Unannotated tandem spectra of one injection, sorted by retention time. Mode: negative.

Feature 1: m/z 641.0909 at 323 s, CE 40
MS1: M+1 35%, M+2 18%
[202.0788:100];
[203.0868:98];
[201.0714:51];
[202.0558:6];
[94.9975:6];
[445.1312:3];
[101.1210:3]

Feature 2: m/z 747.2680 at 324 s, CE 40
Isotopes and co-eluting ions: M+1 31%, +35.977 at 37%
[203.0867:100];
[202.0788:99];
[201.0715:49];
[401.8555:4];
[720.2999:4];
[144.0359:3]

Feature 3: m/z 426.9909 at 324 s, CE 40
[202.0788:100];
[203.0870:90];
[201.0712:48];
[116.9289:8];
[262.9850:6];
[244.9771:4];
[200.9845:4];
[59.0140:4];
[345.0282:4];
[219.0848:4];
[370.9175:3];
[187.7809:3]

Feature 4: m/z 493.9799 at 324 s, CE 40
[203.0868:100];
[202.0788:95];
[201.0715:43];
[248.9706:10];
[201.0928:4];
[219.0813:4];
[201.0211:4];
[71.0140:3]

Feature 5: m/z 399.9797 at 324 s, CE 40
[202.0788:100];
[203.0869:89];
[201.0714:47];
[59.0138:19];
[235.9743:8];
[154.0130:7];
[236.0159:6];
[92.9911:3];
[258.0196:3]

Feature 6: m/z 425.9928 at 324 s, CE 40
[202.0788:100];
[203.0874:87];
[201.0716:43];
[85.0295:7];
[202.9791:4];
[145.0511:4];
[190.2219:3]

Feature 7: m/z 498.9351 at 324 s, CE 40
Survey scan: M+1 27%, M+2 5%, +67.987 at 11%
[203.0876:100];
[202.0788:91];
[201.0719:48];
[498.9384:6];
[203.0520:5];
[78.9594:5];
[201.0322:3];
[162.0558:3];
[202.0548:3];
[455.1689:3];
[175.8232:3];
[111.0995:3]

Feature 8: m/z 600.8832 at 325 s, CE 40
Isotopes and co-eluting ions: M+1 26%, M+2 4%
[202.0788:100];
[203.0870:92];
[201.0712:49];
[91.9558:4];
[375.8072:4];
[230.8058:3]

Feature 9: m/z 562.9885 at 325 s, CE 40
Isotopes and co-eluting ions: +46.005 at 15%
[203.0869:100];
[202.0788:93];
[201.0714:47];
[59.0141:11];
[235.9746:5];
[496.9314:3];
[338.7490:3];
[82.9079:3]

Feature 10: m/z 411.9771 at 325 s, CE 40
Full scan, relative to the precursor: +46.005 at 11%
[202.0788:100];
[203.0868:89];
[201.0716:35];
[59.0139:10];
[247.9713:7];
[59.9880:3]

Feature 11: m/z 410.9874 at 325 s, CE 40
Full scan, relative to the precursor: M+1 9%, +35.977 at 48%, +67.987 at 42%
[202.0788:100];
[203.0872:82];
[201.0714:45];
[59.0140:9];
[246.9817:9];
[141.0171:6];
[159.1971:3]

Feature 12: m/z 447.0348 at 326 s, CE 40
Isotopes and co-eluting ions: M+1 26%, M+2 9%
[202.0788:100];
[203.0870:95];
[201.0716:48];
[201.0269:12];
[59.0140:8];
[201.0930:5];
[177.8663:3];
[287.1201:3];
[179.1057:3]

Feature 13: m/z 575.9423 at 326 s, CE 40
[203.0870:100];
[202.0788:90];
[201.0715:51];
[59.0140:7];
[235.9732:4];
[259.2970:3]

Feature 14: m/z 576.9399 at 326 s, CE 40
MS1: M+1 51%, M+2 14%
[203.0868:100];
[202.0788:94];
[201.0715:45];
[59.0139:6];
[248.9673:4];
[235.9751:3]

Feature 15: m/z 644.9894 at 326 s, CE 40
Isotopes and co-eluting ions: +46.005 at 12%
[202.0788:100];
[203.0869:92];
[201.0714:43];
[59.0139:4];
[235.9750:3];
[441.9336:3];
[490.9066:3];
[141.0176:3];
[235.7695:3]

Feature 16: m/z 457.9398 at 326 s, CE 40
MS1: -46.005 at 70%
[203.0868:100];
[202.0788:88];
[201.0714:45];
[211.9287:6];
[59.0137:4];
[100.9338:3];
[325.7710:3]

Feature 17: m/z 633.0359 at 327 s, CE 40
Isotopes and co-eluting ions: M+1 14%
[202.0788:100];
[203.0870:100];
[201.0712:47];
[141.0176:7];
[59.0141:6];
[569.0897:4]

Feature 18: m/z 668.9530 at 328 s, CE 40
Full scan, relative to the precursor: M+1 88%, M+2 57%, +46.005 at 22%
[203.0872:100];
[202.0788:100];
[201.0715:50];
[151.9521:5];
[288.9923:3];
[265.0602:3];
[75.0883:3];
[219.0804:3];
[532.4273:3]

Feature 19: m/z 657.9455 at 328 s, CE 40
[203.0869:100];
[202.0788:97];
[201.0716:45];
[235.9754:4];
[201.0497:4]

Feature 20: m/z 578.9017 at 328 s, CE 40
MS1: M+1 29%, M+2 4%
[203.0871:100];
[202.0788:95];
[201.0717:53]

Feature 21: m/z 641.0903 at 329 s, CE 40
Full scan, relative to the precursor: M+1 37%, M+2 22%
[203.0869:100];
[202.0788:98];
[201.0716:53];
[219.0829:4]

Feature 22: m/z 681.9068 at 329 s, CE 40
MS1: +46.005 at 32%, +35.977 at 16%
[203.0874:100];
[202.0788:98];
[201.0716:50]

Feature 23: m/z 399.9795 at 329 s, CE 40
[202.0788:100];
[203.0870:99];
[201.0716:48];
[59.0140:24];
[235.9748:9];
[141.0170:5]

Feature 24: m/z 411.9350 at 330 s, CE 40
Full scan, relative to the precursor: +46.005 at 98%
[203.0870:100];
[202.0788:90];
[201.0714:53];
[59.0141:6];
[202.9780:4]

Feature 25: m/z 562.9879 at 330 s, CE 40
[203.0869:100];
[202.0788:88];
[201.0711:48];
[59.0140:6];
[141.0176:3]

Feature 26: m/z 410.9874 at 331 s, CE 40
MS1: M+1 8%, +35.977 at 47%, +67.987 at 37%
[203.0872:100];
[202.0788:91];
[201.0714:50];
[59.0140:9];
[246.9829:7];
[141.0177:5];
[219.0813:3]

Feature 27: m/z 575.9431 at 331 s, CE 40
[203.0871:100];
[202.0788:95];
[201.0714:41];
[59.0141:7];
[235.9733:5];
[202.1031:4];
[203.0520:3]

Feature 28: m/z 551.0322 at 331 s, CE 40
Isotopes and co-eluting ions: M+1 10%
[203.0868:100];
[202.0788:100];
[201.0713:47];
[141.0167:5];
[59.0140:5];
[201.0493:4]

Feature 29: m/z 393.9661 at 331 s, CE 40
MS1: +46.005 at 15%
[203.0870:100];
[202.0788:97];
[201.0712:45]

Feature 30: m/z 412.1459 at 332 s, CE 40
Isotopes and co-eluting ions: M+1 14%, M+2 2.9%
[203.0869:100];
[202.0788:90];
[201.0716:41];
[59.0139:11];
[145.0510:5];
[412.1440:4];
[235.9759:4];
[85.0296:4];
[86.0247:3]

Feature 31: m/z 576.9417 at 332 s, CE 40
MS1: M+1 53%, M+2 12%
[202.0788:100];
[203.0873:99];
[201.0715:52];
[235.9758:6];
[59.0139:6]

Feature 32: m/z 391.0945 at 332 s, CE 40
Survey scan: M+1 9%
[202.0788:100];
[203.0869:94];
[201.0719:45];
[78.9594:11];
[171.0059:5];
[219.0793:3]

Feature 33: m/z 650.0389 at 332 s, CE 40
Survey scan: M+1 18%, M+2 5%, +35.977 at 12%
[203.0872:100];
[202.0788:85];
[201.0715:46];
[78.9592:30];
[262.9104:16];
[238.9101:13];
[180.9079:7];
[607.0382:6];
[282.0396:4];
[202.9781:4];
[322.9305:4];
[650.0311:4];
[96.9703:3];
[240.9305:3]

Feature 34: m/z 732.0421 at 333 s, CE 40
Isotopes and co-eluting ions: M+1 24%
[203.0870:100];
[202.0788:96];
[201.0716:46];
[78.9592:15];
[262.9122:11];
[650.0387:8];
[180.9077:6];
[238.9111:6];
[672.0237:4];
[202.9780:4];
[240.9281:3];
[201.0497:3];
[282.0403:3];
[607.0271:3]

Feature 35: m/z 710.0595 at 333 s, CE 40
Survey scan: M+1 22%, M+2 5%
[202.0788:100];
[203.0870:95];
[201.0712:39];
[78.9592:10];
[650.0341:8];
[262.9113:6];
[238.9126:3]

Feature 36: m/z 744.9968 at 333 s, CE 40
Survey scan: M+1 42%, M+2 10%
[203.0871:100];
[202.0788:97];
[201.0711:49];
[684.9752:10];
[78.9594:8];
[273.8448:7];
[641.9730:5];
[275.8645:4];
[499.8987:4];
[202.9785:3]

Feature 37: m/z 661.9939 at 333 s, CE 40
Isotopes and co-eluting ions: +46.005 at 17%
[202.0788:100];
[203.0871:96];
[459.9128:37];
[201.0716:35];
[233.8539:20];
[477.9255:17];
[275.8653:11];
[416.9104:11];
[78.9594:10];
[217.8597:8];
[251.8647:6];
[258.8492:5];
[265.9178:4];
[158.9256:4]

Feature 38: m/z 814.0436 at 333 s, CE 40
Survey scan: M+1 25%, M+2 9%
[203.0868:100];
[202.0788:94];
[201.0711:45];
[78.9591:8];
[672.0220:6];
[262.9114:5];
[260.8930:5];
[607.1413:5];
[203.0490:4];
[628.6039:3];
[650.0345:3];
[754.9553:3];
[180.9069:3];
[267.7972:3]

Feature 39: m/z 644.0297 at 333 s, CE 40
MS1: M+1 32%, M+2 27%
[202.0788:100];
[203.0873:86];
[201.0710:53];
[78.9592:40];
[644.0268:17];
[300.0496:10];
[601.0247:8];
[96.9701:8];
[417.9713:6];
[282.0398:5];
[256.9042:3];
[607.1002:3];
[265.9129:3]

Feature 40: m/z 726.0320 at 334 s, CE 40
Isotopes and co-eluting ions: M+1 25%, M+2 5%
[202.0788:100];
[203.0870:87];
[201.0715:54];
[78.9591:23];
[628.0588:22];
[96.9700:4];
[666.0013:4];
[203.0526:4];
[201.0316:3];
[488.1912:3]

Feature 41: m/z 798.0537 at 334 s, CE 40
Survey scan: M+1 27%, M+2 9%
[203.0869:100];
[202.0788:96];
[628.0555:83];
[78.9590:82];
[201.0714:46];
[606.0747:43];
[158.9259:19];
[96.9697:18];
[282.0385:17];
[272.9573:12];
[240.9290:12];
[198.9189:10];
[384.9856:9];
[401.9972:9]

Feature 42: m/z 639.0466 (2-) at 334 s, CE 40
[203.0867:100];
[202.0788:94];
[201.0716:49];
[78.9589:17];
[628.0532:8];
[262.9118:7];
[607.0403:4];
[238.9094:4];
[374.1952:4];
[180.9077:3];
[249.9132:3];
[96.9696:3];
[709.8869:3];
[155.4887:3]

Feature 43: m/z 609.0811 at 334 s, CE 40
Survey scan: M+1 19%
[202.0788:100];
[203.0873:97];
[78.9591:51];
[201.0712:44];
[609.0847:31];
[158.9259:17];
[80.9635:10];
[160.9301:9];
[111.0204:7];
[96.9699:6];
[386.9908:6];
[387.9883:4];
[282.0395:4];
[219.0821:4]

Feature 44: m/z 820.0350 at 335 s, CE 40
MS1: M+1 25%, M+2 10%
[203.0871:100];
[202.0788:93];
[78.9591:58];
[201.0715:56];
[628.0584:22];
[96.9697:19];
[730.0024:18];
[240.9295:11];
[401.9967:10];
[198.9184:9];
[748.0150:8];
[282.0396:7];
[180.9078:7];
[202.0558:7]

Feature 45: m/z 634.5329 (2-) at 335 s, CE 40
[203.0871:100];
[202.0788:93];
[201.0711:49];
[78.9592:15];
[606.0760:13];
[459.9157:10];
[158.9258:10];
[111.0200:5];
[458.9170:4];
[202.9788:4];
[1110.3708:4];
[233.8522:4];
[657.9792:4];
[272.9582:4]

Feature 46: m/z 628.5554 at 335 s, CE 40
[78.9592:100];
[203.0872:41];
[202.0788:37];
[240.9291:22];
[201.0716:22];
[401.9967:19];
[198.9180:19];
[96.9698:16];
[282.0395:12];
[585.0477:10];
[424.9760:10];
[444.0123:7];
[312.9518:7];
[300.0493:6]

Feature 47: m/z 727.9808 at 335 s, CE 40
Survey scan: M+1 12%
[203.0870:100];
[202.0788:88];
[201.0709:46];
[78.9592:5];
[172.8702:4];
[166.8055:4];
[84.9530:3];
[180.9015:3]

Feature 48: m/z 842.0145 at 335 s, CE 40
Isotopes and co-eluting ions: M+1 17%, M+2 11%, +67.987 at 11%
[203.0871:100];
[202.0788:96];
[201.0718:46];
[78.9592:13];
[703.7437:4];
[346.8006:4];
[121.8690:4];
[547.6428:3]

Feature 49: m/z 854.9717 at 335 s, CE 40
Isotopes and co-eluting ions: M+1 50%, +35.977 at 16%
[203.0876:100];
[202.0788:99];
[201.0716:50];
[203.0523:4];
[78.9596:4];
[53.0751:4];
[293.0616:3]

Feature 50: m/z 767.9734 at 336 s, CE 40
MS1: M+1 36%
[203.0870:100];
[202.0788:99];
[201.0718:45];
[202.0534:3];
[693.7493:3]

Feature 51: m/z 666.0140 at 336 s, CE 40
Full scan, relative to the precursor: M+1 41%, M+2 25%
[203.0869:100];
[202.0788:98];
[201.0711:42];
[78.9594:5];
[201.9861:4];
[162.0547:3]

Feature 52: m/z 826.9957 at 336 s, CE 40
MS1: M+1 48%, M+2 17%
[202.0788:100];
[203.0873:97];
[201.0718:46];
[487.4272:3];
[733.0546:3];
[313.1428:3]

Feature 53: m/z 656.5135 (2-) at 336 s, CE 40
[202.0788:100];
[203.0872:92];
[201.0714:45];
[1005.5925:4];
[133.8471:3];
[94.3270:3];
[90.7757:3]

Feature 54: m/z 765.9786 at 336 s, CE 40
[202.0788:100];
[203.0866:89];
[201.0721:45]

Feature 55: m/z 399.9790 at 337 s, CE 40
[203.0872:100];
[202.0788:93];
[201.0716:49];
[59.0139:24];
[235.9748:14];
[141.0173:6];
[59.0106:4];
[203.0516:4];
[136.0566:3]

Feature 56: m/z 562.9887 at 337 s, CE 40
[202.0788:100];
[203.0873:86];
[201.0717:51];
[59.0141:9];
[235.9747:5];
[141.0161:4]

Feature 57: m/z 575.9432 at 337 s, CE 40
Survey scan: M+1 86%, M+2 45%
[203.0868:100];
[202.0788:100];
[201.0712:51];
[59.0140:9];
[235.9748:8];
[202.0556:7];
[241.8699:3];
[101.9381:3];
[68.9426:3];
[445.5344:3];
[191.9834:3];
[273.2556:3];
[351.1155:3]

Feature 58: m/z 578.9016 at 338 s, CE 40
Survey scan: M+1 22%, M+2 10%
[203.0871:100];
[202.0788:88];
[201.0711:51];
[194.1900:3];
[252.9058:3]

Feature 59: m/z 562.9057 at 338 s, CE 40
[202.0788:100];
[203.0874:87];
[201.0716:50];
[59.0140:8];
[234.9763:7];
[445.3486:3];
[201.0323:3]

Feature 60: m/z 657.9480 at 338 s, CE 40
[202.0788:100];
[203.0871:99];
[201.0710:44];
[59.0140:5];
[235.9745:4];
[126.0725:3]

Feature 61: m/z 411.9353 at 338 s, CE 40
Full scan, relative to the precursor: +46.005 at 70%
[202.0788:100];
[203.0870:95];
[201.0716:46];
[59.0138:5];
[235.9749:4]

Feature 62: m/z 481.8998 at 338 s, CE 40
[202.0788:100];
[203.0869:94];
[201.0714:53];
[59.0139:46];
[235.9739:33];
[141.0168:17];
[219.0814:4];
[158.9262:3];
[101.0234:3];
[121.8816:3]

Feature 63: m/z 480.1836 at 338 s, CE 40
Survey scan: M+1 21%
[203.0870:100];
[202.0788:99];
[201.0716:42];
[113.0360:3]

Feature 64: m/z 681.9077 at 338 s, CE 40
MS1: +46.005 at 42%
[203.0870:100];
[202.0788:94];
[201.0715:51];
[328.9144:3]

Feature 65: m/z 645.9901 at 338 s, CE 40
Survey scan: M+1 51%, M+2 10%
[203.0868:100];
[202.0788:88];
[201.0712:54];
[219.0812:3];
[235.9741:3]

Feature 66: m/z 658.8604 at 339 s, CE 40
[203.0870:100];
[202.0788:86];
[201.0715:40];
[202.9779:3]

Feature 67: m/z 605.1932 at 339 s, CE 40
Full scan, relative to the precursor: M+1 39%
[203.0870:100];
[202.0788:95];
[201.0714:42]

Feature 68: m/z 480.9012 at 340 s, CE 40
[202.0788:100];
[203.0871:96];
[201.0713:56]

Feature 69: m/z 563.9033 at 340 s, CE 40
[203.0871:100];
[202.0788:98];
[201.0715:51]

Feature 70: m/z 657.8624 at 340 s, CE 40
[203.0873:100];
[202.0788:95];
[201.0715:55];
[202.1031:4]

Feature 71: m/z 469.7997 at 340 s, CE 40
[203.0872:100];
[202.0788:92];
[201.0715:53];
[353.8128:34];
[233.8539:32];
[335.8022:28];
[371.8250:5];
[273.8484:4];
[415.7663:4]

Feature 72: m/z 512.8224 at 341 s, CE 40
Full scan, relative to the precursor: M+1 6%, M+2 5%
[203.0871:100];
[202.0788:83];
[201.0715:45];
[298.8589:32];
[316.8699:21];
[280.8490:19];
[414.8480:14];
[236.9038:7]

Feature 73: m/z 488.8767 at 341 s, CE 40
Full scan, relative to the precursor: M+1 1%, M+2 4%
[203.0869:100];
[202.0788:94];
[201.0713:55];
[194.9466:44];
[96.9696:44];
[176.9363:15];
[78.9591:8];
[292.9253:5];
[219.0811:3]

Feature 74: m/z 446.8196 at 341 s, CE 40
[203.0871:100];
[202.0788:91];
[250.8663:50];
[201.0713:47];
[232.8560:27];
[312.8221:26];
[330.8322:20];
[348.8436:15];
[294.8109:10];
[78.9593:6]

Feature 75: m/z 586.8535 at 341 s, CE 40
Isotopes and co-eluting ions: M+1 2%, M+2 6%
[203.0870:100];
[202.0788:91];
[201.0714:47];
[96.9698:13];
[194.9467:12];
[292.9242:7];
[176.9365:5]

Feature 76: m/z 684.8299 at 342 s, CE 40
[203.0869:100];
[202.0788:92];
[201.0716:41];
[96.9699:6];
[194.9467:5];
[292.9232:4]

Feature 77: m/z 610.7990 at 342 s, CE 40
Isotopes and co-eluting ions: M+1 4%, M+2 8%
[203.0869:100];
[202.0788:90];
[201.0716:43];
[414.8479:9];
[298.8566:8];
[316.8705:4];
[280.8487:3]

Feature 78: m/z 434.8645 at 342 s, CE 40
[203.0872:100];
[202.0788:94];
[201.0715:53];
[96.9697:26];
[78.9591:19];
[300.8652:14];
[318.8768:12];
[216.9292:10];
[198.9203:7];
[336.8863:4];
[219.0822:3]

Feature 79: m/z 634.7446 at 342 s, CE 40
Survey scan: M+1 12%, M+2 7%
[202.0788:100];
[203.0872:98];
[201.0717:52];
[438.7908:12];
[536.7693:7];
[358.8279:6];
[78.9593:5];
[202.0535:3];
[158.9247:3];
[202.9777:3]

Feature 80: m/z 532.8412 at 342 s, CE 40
[203.0871:100];
[202.0788:94];
[201.0719:47];
[336.8889:7];
[96.9701:7];
[318.8760:6];
[78.9593:5];
[300.8662:4];
[216.9288:4];
[198.9192:3]

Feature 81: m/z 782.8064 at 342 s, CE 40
[203.0867:100];
[202.0788:98];
[201.0714:54];
[96.9692:3];
[219.0800:3]

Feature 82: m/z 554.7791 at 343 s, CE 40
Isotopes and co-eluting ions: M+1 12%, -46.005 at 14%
[203.0870:100];
[202.0788:88];
[201.0715:47];
[358.8260:12];
[78.9592:10];
[456.8039:7];
[278.8605:5];
[96.9701:4];
[474.8133:3];
[376.8385:3];
[219.0819:3]

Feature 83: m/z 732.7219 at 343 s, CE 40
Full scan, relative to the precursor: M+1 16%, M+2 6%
[203.0871:100];
[202.0788:97];
[201.0714:49];
[536.7665:4];
[438.7938:4]

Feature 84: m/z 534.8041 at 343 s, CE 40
[203.0871:100];
[202.0788:99];
[201.0716:53];
[78.9591:28];
[323.0297:17];
[96.9696:13];
[320.8413:5];
[436.8295:5];
[158.9257:4];
[338.8503:4];
[211.0023:3]

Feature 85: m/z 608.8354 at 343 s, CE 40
[203.0870:100];
[202.0788:90];
[201.0715:53];
[96.9698:5];
[216.9290:5]

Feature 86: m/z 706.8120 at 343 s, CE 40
[203.0870:100];
[202.0788:92];
[201.0715:50];
[216.9286:4]

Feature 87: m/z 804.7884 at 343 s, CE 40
[203.0870:100];
[202.0788:99];
[201.0713:50]

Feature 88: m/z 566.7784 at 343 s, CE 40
[203.0871:100];
[202.0788:96];
[201.0714:50];
[334.8034:14];
[370.8246:12];
[352.8162:10];
[78.9593:9];
[232.8566:9];
[272.8494:6];
[163.9097:3];
[173.8755:3]

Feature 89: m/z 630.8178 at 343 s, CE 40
[202.0788:100];
[203.0872:96];
[201.0714:47];
[336.8887:11];
[96.9701:7];
[300.8659:6];
[202.1032:5];
[78.9597:4];
[198.9170:4];
[216.9300:4];
[219.0804:3]

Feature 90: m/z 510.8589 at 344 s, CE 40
[203.0873:100];
[202.0788:98];
[201.0715:57];
[96.9698:14];
[216.9294:12];
[314.9056:7];
[78.9594:7];
[198.9185:6];
[286.8943:4];
[503.8261:3]

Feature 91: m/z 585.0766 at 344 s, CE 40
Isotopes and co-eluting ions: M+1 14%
[202.0788:100];
[203.0873:96];
[201.0717:48];
[96.9698:32];
[78.9591:22];
[473.0876:11];
[428.0298:5];
[64.9557:3]

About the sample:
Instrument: Thermo Orbitrap Exploris 120
Preparation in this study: Cells extracted with cold 80% methanol, sonicated, dried under nitrogen and reconstituted. HILIC ( Atlantis Premier BEH Z-HILIC) on Orbitrap Exploris 120, negative ESI, m/z 70-1050, MS2 HCD.
Run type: pooled QC
This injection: chromatography: HILIC; Atlantis Premier BEH Z-HILIC Column (2.1 × 100 mm, 1.7 μm); material: Colon
Dataset: Metabolic Flux Analysis of Glycolysis and the Pentose Phosphate Pathway Using U-¹³C-Glucose Stable Isotope Tracing in WT type and TIGAR-knockout HIEC-6 cells
